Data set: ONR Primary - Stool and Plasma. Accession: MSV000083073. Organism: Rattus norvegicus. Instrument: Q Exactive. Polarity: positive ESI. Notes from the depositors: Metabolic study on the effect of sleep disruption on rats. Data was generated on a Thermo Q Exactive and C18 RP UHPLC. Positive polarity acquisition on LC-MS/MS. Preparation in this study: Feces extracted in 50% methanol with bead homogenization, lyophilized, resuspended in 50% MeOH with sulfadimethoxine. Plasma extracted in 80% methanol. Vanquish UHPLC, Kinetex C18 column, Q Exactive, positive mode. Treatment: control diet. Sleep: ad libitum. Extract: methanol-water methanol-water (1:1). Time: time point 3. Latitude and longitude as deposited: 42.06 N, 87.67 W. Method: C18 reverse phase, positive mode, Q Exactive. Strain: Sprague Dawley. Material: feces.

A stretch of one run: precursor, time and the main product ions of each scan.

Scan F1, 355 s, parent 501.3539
strong (>30%): 501.3554
weak (<5%): 124.0664 159.0219 274.7883

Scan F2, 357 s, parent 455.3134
strong (>30%): 455.3109
medium (5-30%): 81.0704 89.1024 95.0860 97.1018 109.1014 121.1011 133.1013 135.1171 147.1172 159.1172 161.1318 175.1455 191.1424 198.1200 358.3985 397.6577 400.9203

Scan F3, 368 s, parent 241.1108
strong (>30%): 241.1104
medium (5-30%): 56.9655 99.9342 107.0044 167.2126

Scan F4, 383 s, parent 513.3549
strong (>30%): 513.3596
medium (5-30%): 61.0244 361.2354 495.3438

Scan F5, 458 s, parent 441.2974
strong (>30%): 441.2952
medium (5-30%): 81.0702 95.0861 107.0862 109.1017 121.1015 133.1013 135.1163
weak (<5%): 63.0818 332.6747

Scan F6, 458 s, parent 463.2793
strong (>30%): 299.1958 463.2793
medium (5-30%): 267.5189
weak (<5%): 52.2633 61.4146 75.7616 91.2810 95.1347 95.3939 104.1942 210.9367

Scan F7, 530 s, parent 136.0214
strong (>30%): 136.0215
medium (5-30%): 93.0705 95.0607 107.0858 109.0762
weak (<5%): 55.9511 94.9002

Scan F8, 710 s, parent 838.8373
strong (>30%): 90.9772 158.9638 226.9508
medium (5-30%): 50.9027 57.9962 62.9034 94.0108 96.8896 219.7964 329.2427 362.9280 430.9165 611.0875 676.8123 713.2559

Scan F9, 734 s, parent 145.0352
strong (>30%): 122.0194
medium (5-30%): 84.9602 97.0080 121.9663
weak (<5%): 102.9706 145.0351

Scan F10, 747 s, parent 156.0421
strong (>30%): 72.9378 113.9639 131.9743 156.0420
medium (5-30%): 73.9381 74.0972 90.9482 108.9586 114.9650 115.9648 130.0631 132.9758
